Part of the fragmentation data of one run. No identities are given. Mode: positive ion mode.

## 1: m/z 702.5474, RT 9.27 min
S, 50-100%: [666.598]
M, 15-50%: [384.326 / 385.330 / 401.353 / 402.356 / 684.609]
W, 0-15%: [105.071 / 117.071 / 131.086 / 355.300 / 356.304 / 367.299 / 368.304 / 665.597]

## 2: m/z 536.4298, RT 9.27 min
S, 50-100%: [281.050]
M, 15-50%: [123.121 / 326.964 / 489.417 / 518.482 / 519.333]
W, 0-15%: [73.049 / 80.051 / 131.086 / 147.065 / 221.081 / 223.065 / 282.040 / 417.366 / 489.391 / 489.438]

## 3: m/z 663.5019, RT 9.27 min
S, 50-100%: [381.380 / 645.625 / 663.496]
M, 15-50%: [411.366 / 447.372]
W, 0-15%: [86.098 / 100.114 / 213.151 / 217.156 / 351.256 / 364.357 / 411.330 / 419.356 / 451.358 / 488.391 / 581.490 / 628.469 / 645.384 / 645.433 / 645.508 / 645.677 / 646.494]

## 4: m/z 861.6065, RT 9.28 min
S, 50-100%: [715.543]
M, 15-50%: [240.160 / 598.435 / 679.526 / 861.598]
W, 0-15%: [118.123 / 212.162 / 321.255 / 339.267 / 381.384 / 428.302 / 491.382 / 527.418 / 570.416 / 645.623 / 697.526 / 697.571 / 825.718 / 826.558 / 843.563 / 843.599 / 843.677]

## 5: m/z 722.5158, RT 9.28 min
S, 50-100%: [439.356]
M, 15-50%: [284.294 / 441.373 / 669.594 / 722.519]
W, 0-15%: [327.289 / 386.334 / 387.331 / 395.322 / 413.264 / 413.337 / 421.346 / 421.378 / 669.549 / 669.626 / 686.641 / 687.482 / 687.605 / 704.528 / 704.563 / 705.600 / 705.635]

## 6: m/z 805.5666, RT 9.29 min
S, 50-100%: [787.519 / 787.551 / 787.602]
M, 15-50%: [221.184 / 284.293 / 293.207 / 425.342 / 443.348 / 522.457 / 560.423 / 723.573 / 751.567 / 770.513 / 770.571 / 771.543 / 788.597]
W, 0-15%: [159.110 / 177.161 / 233.196 / 265.156 / 706.525 / 723.627]

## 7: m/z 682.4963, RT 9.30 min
S, 50-100%: [646.630]
M, 15-50%: [381.383 / 382.386 / 664.640]
W, 0-15%: [100.112 / 364.358 / 365.360 / 645.628]

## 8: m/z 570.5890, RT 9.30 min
S, 50-100%: [284.293 / 285.299 / 286.302]
M, 15-50%: [287.302]
W, 0-15%: [88.076 / 102.090 / 116.106 / 288.117]

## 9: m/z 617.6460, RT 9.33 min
S, 50-100%: [332.294 / 333.299 / 334.302]
M, 15-50%: [599.510]
W, 0-15%: [306.271 / 307.274 / 307.298 / 308.277 / 308.289 / 332.246 / 333.243 / 333.264 / 599.469]

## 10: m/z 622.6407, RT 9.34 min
S, 50-100%: [311.315 / 312.318]
M, 15-50%: [294.286 / 310.311 / 313.320]
W, 0-15%: [83.087 / 95.086 / 97.102 / 100.076 / 109.098 / 111.119 / 135.115 / 136.118 / 137.128 / 164.151 / 227.218 / 275.272 / 276.277 / 277.282 / 293.280 / 295.291 / 296.297]

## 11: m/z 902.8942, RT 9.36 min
S, 50-100%: [310.310]
M, 15-50%: [284.296 / 593.596]
W, 0-15%: [275.277 / 293.275 / 575.466 / 619.603 / 619.635]

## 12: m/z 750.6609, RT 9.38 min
S, 50-100%: [441.371]
M, 15-50%: [310.310]
W, 0-15%: [131.067 / 135.121 / 147.115 / 395.347 / 405.388 / 422.438 / 423.348 / 423.376 / 423.430 / 442.376 / 449.421 / 472.362 / 552.491 / 697.516 / 715.476 / 715.502 / 715.546 / 732.561]

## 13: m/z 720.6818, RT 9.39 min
S, 50-100%: [667.602]
M, 15-50%: [402.357 / 411.385 / 703.627]
W, 0-15%: [149.128 / 193.156 / 310.312 / 355.301 / 356.306 / 375.357 / 384.330 / 385.326 / 386.333 / 393.370 / 401.351 / 403.357 / 665.588 / 666.592 / 685.607 / 685.630 / 703.469 / 703.681]

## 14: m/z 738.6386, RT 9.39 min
S, 50-100%: [377.320 / 395.332]
M, 15-50%: [310.315 / 429.377]
W, 0-15%: [69.071 / 83.087 / 125.133 / 253.203 / 271.204 / 341.273 / 375.305 / 385.344 / 386.336 / 393.313 / 402.364 / 411.333 / 411.358 / 411.379 / 423.361 / 429.325 / 667.604 / 720.633]

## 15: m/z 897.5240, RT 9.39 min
S, 50-100%: [862.486]
M, 15-50%: [897.515]
W, 0-15%: [181.120 / 225.146 / 270.092 / 377.326 / 457.327 / 465.315 / 475.343 / 493.351 / 619.447 / 699.496 / 717.553 / 808.446 / 826.465 / 844.458 / 844.502]

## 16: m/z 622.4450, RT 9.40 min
S, 50-100%: [311.314 / 312.317]
M, 15-50%: [310.312 / 313.321]
W, 0-15%: [83.086 / 95.086 / 97.102 / 109.102 / 111.080 / 121.101 / 135.116 / 150.137 / 163.148 / 275.274 / 276.277 / 277.277 / 293.284 / 294.288 / 295.287 / 296.292 / 407.422 / 622.437]

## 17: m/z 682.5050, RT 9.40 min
S, 50-100%: [646.631]
M, 15-50%: [382.389 / 664.642]
W, 0-15%: [86.098 / 100.112 / 133.064 / 245.185 / 310.312 / 364.358 / 365.360 / 381.384 / 421.340 / 439.351 / 552.439 / 645.635 / 665.520]

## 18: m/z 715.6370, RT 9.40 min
S, 50-100%: [679.618]
M, 15-50%: [381.385 / 382.389 / 384.328 / 398.335 / 401.354 / 415.372 / 646.629 / 646.652 / 697.623 / 715.629]
W, 0-15%: [100.113 / 364.357 / 365.364 / 369.307 / 393.335 / 393.353 / 398.355 / 406.348 / 646.603 / 680.561 / 698.553]

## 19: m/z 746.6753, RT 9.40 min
S, 50-100%: [384.329 / 665.598 / 701.617]
M, 15-50%: [401.354 / 419.389 / 437.342]
W, 0-15%: [105.073 / 187.143 / 245.231 / 279.234 / 293.280 / 355.290 / 401.379 / 665.635 / 679.611 / 683.582 / 683.606 / 683.633 / 693.543 / 711.514 / 728.581 / 746.674]

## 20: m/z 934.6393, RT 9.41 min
S, 50-100%: [934.635]
M, 15-50%: [381.384 / 382.392 / 415.177 / 471.234 / 527.294 / 637.301 / 693.365 / 731.422 / 749.430]
W, 0-15%: [219.175 / 527.321 / 563.223 / 581.238 / 583.363 / 646.649 / 675.355 / 675.397 / 731.451 / 805.488 / 861.540 / 899.558]

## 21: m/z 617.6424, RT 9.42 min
S, 50-100%: [308.293 / 564.459 / 600.420]
M, 15-50%: [95.084 / 135.113 / 261.210 / 282.284 / 319.297 / 557.442 / 599.524]

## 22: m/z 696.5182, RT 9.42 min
S, 50-100%: [310.311 / 660.633 / 696.526]
M, 15-50%: [263.170 / 275.274 / 293.284 / 311.322 / 381.385 / 383.403 / 387.319 / 439.372 / 660.590 / 661.492 / 679.530 / 696.515]
W, 0-15%: [81.067 / 83.085 / 135.119 / 163.074 / 393.350 / 438.353 / 678.575]

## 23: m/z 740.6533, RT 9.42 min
S, 50-100%: [413.341]
M, 15-50%: [275.272 / 722.601 / 740.644]
W, 0-15%: [135.120 / 205.195 / 310.294 / 310.318 / 381.385 / 385.337 / 395.328 / 431.351 / 433.325 / 645.623 / 645.652 / 663.635 / 681.656 / 687.517 / 704.567 / 704.631 / 705.475 / 705.616]

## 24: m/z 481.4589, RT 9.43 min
S, 50-100%: [155.107 / 172.133 / 463.446]
M, 15-50%: [445.430]
W, 0-15%: [67.055 / 69.069 / 81.073 / 85.099 / 95.087 / 107.089 / 109.103 / 121.098 / 133.103 / 135.110 / 177.160 / 179.179 / 207.214 / 423.316 / 463.358]

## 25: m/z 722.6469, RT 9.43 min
S, 50-100%: [413.339]
M, 15-50%: [413.268]
W, 0-15%: [310.307 / 321.241 / 386.328 / 394.423 / 395.412 / 412.048 / 412.338 / 413.285 / 413.408 / 574.422 / 669.605 / 687.488 / 687.515 / 687.630 / 705.512 / 705.656]

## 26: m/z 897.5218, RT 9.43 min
S, 50-100%: [724.607 / 862.484]
W, 0-15%: [171.116 / 181.121 / 189.134 / 207.139 / 225.150 / 352.132 / 370.145 / 447.312 / 465.311 / 475.354 / 493.352 / 663.437 / 681.461 / 699.487 / 826.458 / 826.489 / 844.466 / 844.521]

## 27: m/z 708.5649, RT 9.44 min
S, 50-100%: [245.185 / 447.355 / 691.535]
M, 15-50%: [86.098 / 419.364 / 465.370 / 578.446 / 691.573 / 708.565]
W, 0-15%: [199.182 / 227.176 / 310.317 / 358.275 / 399.312 / 409.295 / 464.372 / 578.468 / 673.475 / 673.509 / 690.531 / 691.503 / 692.548]

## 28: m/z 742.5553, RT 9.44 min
S, 50-100%: [415.351 / 433.261 / 742.558]
M, 15-50%: [133.065 / 147.079 / 279.173 / 310.311 / 332.309 / 397.344 / 414.343 / 433.319 / 671.543 / 689.508 / 689.568 / 706.573 / 706.649 / 707.509 / 707.546 / 724.460 / 724.574 / 724.610 / 725.544]

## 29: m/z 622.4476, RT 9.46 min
S, 50-100%: [310.313 / 311.313 / 312.321]
M, 15-50%: [313.324]
W, 0-15%: [97.101 / 111.079 / 121.102 / 135.118 / 149.137 / 163.146 / 198.186 / 275.277 / 276.274 / 277.280 / 293.288 / 294.287 / 296.293 / 311.339 / 313.340 / 587.500 / 605.474 / 622.454]

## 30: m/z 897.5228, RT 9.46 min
S, 50-100%: [862.487]
M, 15-50%: [897.520]
W, 0-15%: [207.135 / 225.146 / 370.142 / 427.349 / 427.397 / 447.310 / 465.325 / 619.447 / 681.466 / 699.503 / 808.450 / 826.438 / 826.493 / 844.484 / 844.611 / 862.427]

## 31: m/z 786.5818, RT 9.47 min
S, 50-100%: [310.309 / 395.189 / 419.378 / 477.357 / 768.522 / 769.539]
M, 15-50%: [86.098 / 95.082 / 209.189 / 401.355 / 402.350 / 408.364 / 423.364 / 425.335 / 459.377 / 477.383 / 532.439 / 701.476 / 733.550 / 751.553 / 768.552 / 769.562]

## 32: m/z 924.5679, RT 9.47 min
S, 50-100%: [335.262 / 924.566]
M, 15-50%: [305.216 / 565.451 / 583.423 / 615.405 / 615.477 / 745.488 / 853.653 / 889.612]
W, 0-15%: [175.115 / 231.168 / 333.246 / 337.267 / 565.411 / 583.458 / 597.437 / 615.448 / 889.647 / 906.688 / 907.633 / 907.702]

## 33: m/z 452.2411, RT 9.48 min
S, 50-100%: [80.050]
M, 15-50%: [417.384]
W, 0-15%: [81.073 / 95.085 / 133.069 / 399.355]

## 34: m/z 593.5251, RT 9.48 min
S, 50-100%: [284.296 / 310.312]
W, 0-15%: [95.087 / 97.101 / 109.103 / 128.142 / 135.115 / 170.156 / 183.135 / 200.167 / 263.251 / 275.275 / 279.232 / 280.265 / 282.287 / 283.286 / 293.287 / 296.263 / 311.315 / 312.321 / 575.532 / 576.479]

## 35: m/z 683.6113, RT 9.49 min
S, 50-100%: [647.630]
M, 15-50%: [382.388 / 665.627]
W, 0-15%: [86.097 / 100.113 / 147.083 / 245.189 / 311.315 / 355.064 / 355.302 / 364.350 / 365.366 / 366.365 / 381.386 / 383.389 / 384.323 / 401.354 / 402.348 / 645.635 / 646.623 / 665.579 / 666.532]

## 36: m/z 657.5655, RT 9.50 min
S, 50-100%: [639.545]
M, 15-50%: [339.290 / 357.295 / 622.465]
W, 0-15%: [97.102 / 105.071 / 135.115 / 163.146 / 247.252 / 329.256 / 329.271 / 358.316 / 367.313 / 375.345 / 384.316 / 385.321 / 385.347 / 401.350 / 565.529 / 621.539 / 639.581 / 639.607]

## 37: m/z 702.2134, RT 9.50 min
S, 50-100%: [666.600]
M, 15-50%: [384.327 / 385.329 / 402.355 / 684.612]
W, 0-15%: [105.070 / 223.065 / 266.999 / 281.052 / 297.084 / 341.017 / 355.069 / 355.297 / 356.302 / 368.303 / 371.103 / 401.352 / 429.089 / 445.124 / 665.595 / 667.610 / 683.610]

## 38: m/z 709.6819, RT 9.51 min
S, 50-100%: [673.656]
M, 15-50%: [409.413 / 691.668 / 709.687]
W, 0-15%: [100.112 / 245.185 / 246.192 / 364.359 / 381.384 / 392.388 / 465.368 / 692.559]

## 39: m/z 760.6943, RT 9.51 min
S, 50-100%: [665.595 / 701.616]
M, 15-50%: [384.328 / 401.351 / 683.604]
W, 0-15%: [117.070 / 355.300 / 381.368 / 381.384 / 384.362 / 392.383 / 409.418 / 433.403 / 562.477 / 562.507 / 673.640 / 673.675 / 693.639 / 709.631 / 724.600 / 725.548 / 743.583]

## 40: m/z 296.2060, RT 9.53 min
S, 50-100%: [89.061 / 251.188]
M, 15-50%: [45.038 / 73.031 / 133.086 / 145.125]
W, 0-15%: [55.055 / 57.072 / 73.067 / 81.075 / 87.045 / 101.094 / 149.023 / 177.121 / 195.120 / 265.022]

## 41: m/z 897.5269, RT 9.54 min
S, 50-100%: [862.490 / 897.521]
M, 15-50%: [415.150 / 826.461]
W, 0-15%: [207.140 / 225.145 / 365.222 / 370.142 / 399.106 / 431.188 / 431.207 / 493.353 / 663.445 / 681.466 / 681.477 / 699.488 / 844.459 / 844.483 / 844.562 / 861.647 / 862.447 / 880.646]

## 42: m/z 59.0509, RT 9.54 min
S, 50-100%: [43.021]
W, 0-15%: [42.016 / 53.995 / 59.049]

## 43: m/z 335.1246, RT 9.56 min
S, 50-100%: [89.059 / 91.052]
M, 15-50%: [80.055 / 97.102]

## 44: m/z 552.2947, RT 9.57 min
S, 50-100%: [107.049 / 121.065 / 133.065 / 145.063 / 163.077 / 325.145 / 552.291]
M, 15-50%: [105.069 / 147.079 / 175.077 / 177.086 / 189.090 / 221.101 / 257.087 / 264.264 / 265.127 / 277.124 / 516.464 / 517.424 / 534.499]
W, 0-15%: [131.049 / 251.104]

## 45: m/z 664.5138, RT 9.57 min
S, 50-100%: [629.480]
M, 15-50%: [293.213 / 337.272 / 367.249]
W, 0-15%: [95.084 / 105.072 / 133.100 / 145.032 / 177.059 / 231.166 / 311.243 / 355.312 / 382.377 / 491.379 / 611.457 / 628.510 / 635.468 / 646.509 / 646.534 / 646.629 / 646.668 / 664.523]

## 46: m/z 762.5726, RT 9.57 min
S, 50-100%: [723.602]
M, 15-50%: [564.495 / 726.543]
W, 0-15%: [280.263 / 292.264 / 310.267 / 364.320 / 385.327 / 386.340 / 407.294 / 534.504 / 546.487 / 582.513 / 666.576 / 666.605 / 667.610 / 703.623 / 723.653 / 724.604 / 727.554 / 744.535 / 762.563]

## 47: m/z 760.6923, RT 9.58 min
S, 50-100%: [665.593]
M, 15-50%: [381.382 / 384.322 / 401.348 / 701.614]
W, 0-15%: [131.088 / 355.298 / 364.359 / 364.390 / 367.298 / 645.619 / 645.643 / 681.672 / 683.575 / 683.613 / 683.634 / 689.518 / 701.566 / 724.551 / 725.449 / 725.461 / 725.600]

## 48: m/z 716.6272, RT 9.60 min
S, 50-100%: [663.578 / 681.592 / 699.588]
M, 15-50%: [382.319 / 384.325 / 399.335 / 535.421]
W, 0-15%: [164.094 / 365.278 / 401.353 / 435.354 / 503.396 / 662.594 / 680.605 / 680.642 / 681.630 / 682.617 / 698.521 / 698.557 / 698.599 / 698.626 / 699.632]

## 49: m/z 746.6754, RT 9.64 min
S, 50-100%: [665.597 / 701.618 / 723.600]
M, 15-50%: [384.326 / 401.356 / 683.611]
W, 0-15%: [336.267 / 355.297 / 367.318 / 429.392 / 433.383 / 566.479 / 584.472 / 666.611 / 683.580 / 693.634 / 711.568 / 711.632 / 729.655 / 746.666]

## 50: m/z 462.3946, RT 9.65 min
S, 50-100%: [427.253 / 427.359]
M, 15-50%: [147.119 / 164.985 / 179.000 / 381.353 / 409.346]
W, 0-15%: [81.072 / 83.087 / 93.068 / 145.103 / 191.113 / 193.121 / 199.150 / 247.065 / 259.167 / 269.193 / 287.208 / 329.145 / 391.335 / 445.316 / 445.343]

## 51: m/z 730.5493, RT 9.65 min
S, 50-100%: [550.485 / 568.489 / 694.626]
M, 15-50%: [384.333 / 412.352 / 712.626 / 730.555]
W, 0-15%: [386.337 / 400.340 / 401.345 / 402.364 / 413.368 / 429.387 / 430.384 / 449.377 / 550.515 / 667.596 / 667.625 / 673.642 / 677.513 / 685.620 / 694.669]

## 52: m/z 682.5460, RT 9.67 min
S, 50-100%: [646.632]
M, 15-50%: [382.388 / 664.642]
W, 0-15%: [100.113 / 217.153 / 364.361 / 365.360 / 381.386 / 421.377 / 449.370 / 493.388 / 647.487 / 665.489 / 665.523 / 682.549]

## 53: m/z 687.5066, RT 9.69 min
S, 50-100%: [669.559 / 669.626]
M, 15-50%: [385.330 / 386.332 / 387.344 / 401.357 / 404.376 / 588.442 / 651.578 / 670.612]
W, 0-15%: [105.073 / 282.281 / 339.294 / 347.254 / 384.316 / 403.380 / 411.353 / 459.365 / 489.361 / 515.358 / 558.426 / 634.452]

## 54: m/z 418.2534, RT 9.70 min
S, 50-100%: [111.044 / 129.055 / 183.100 / 201.112 / 401.218]
M, 15-50%: [46.066 / 101.059 / 191.101 / 400.309]
W, 0-15%: [55.056 / 80.050 / 83.049 / 107.048 / 123.120 / 129.067 / 135.114 / 136.082 / 161.130 / 209.120 / 211.153 / 311.152]

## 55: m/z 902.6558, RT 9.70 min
S, 50-100%: [902.644]
M, 15-50%: [125.096 / 267.193 / 885.600]
W, 0-15%: [97.102 / 143.107 / 157.124 / 285.200 / 299.218 / 299.230 / 427.299 / 441.324 / 543.388 / 569.400 / 583.427 / 723.604 / 725.526 / 743.515 / 849.589 / 849.643 / 867.718 / 884.638]

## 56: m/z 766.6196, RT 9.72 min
S, 50-100%: [423.361 / 424.362 / 731.562 / 748.504 / 748.592]
M, 15-50%: [107.082 / 203.183 / 229.200 / 263.243 / 307.199 / 437.334 / 447.357 / 561.456 / 569.481 / 573.486 / 666.584 / 713.496 / 713.597 / 731.607 / 748.632 / 749.557 / 749.581]

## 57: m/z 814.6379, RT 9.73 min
S, 50-100%: [619.493 / 814.643]
M, 15-50%: [453.331 / 467.370 / 601.483 / 619.531 / 665.620 / 743.570 / 754.544 / 796.587 / 797.639]
W, 0-15%: [89.063 / 190.103 / 203.178 / 471.427 / 679.541]

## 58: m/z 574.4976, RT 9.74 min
S, 50-100%: [297.241 / 511.454 / 521.464 / 557.414 / 574.504]
M, 15-50%: [80.046 / 149.020 / 299.250 / 437.320 / 521.442 / 539.397 / 539.463 / 556.427]
W, 0-15%: [57.072 / 69.072 / 80.054 / 81.072 / 100.111 / 109.104 / 113.057 / 556.462]

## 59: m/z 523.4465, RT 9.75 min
S, 50-100%: [463.364 / 523.450]
M, 15-50%: [198.216]
W, 0-15%: [57.074 / 67.056]

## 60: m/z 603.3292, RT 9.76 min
S, 50-100%: [343.124 / 585.337 / 585.521]
M, 15-50%: [147.118 / 219.212 / 243.206 / 539.326 / 585.315 / 586.445 / 586.470]
W, 0-15%: [95.049 / 107.089 / 121.099 / 138.053 / 171.104 / 343.108 / 501.214]

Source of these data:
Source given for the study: unidentified soil organisms
Mass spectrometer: TripleTOF 5600
Material: soil
Method: positive mode, TripleTOF 5600
Title: Nitrogen deposition soil samples
Tags: untargeted soil metabolomics
Accession: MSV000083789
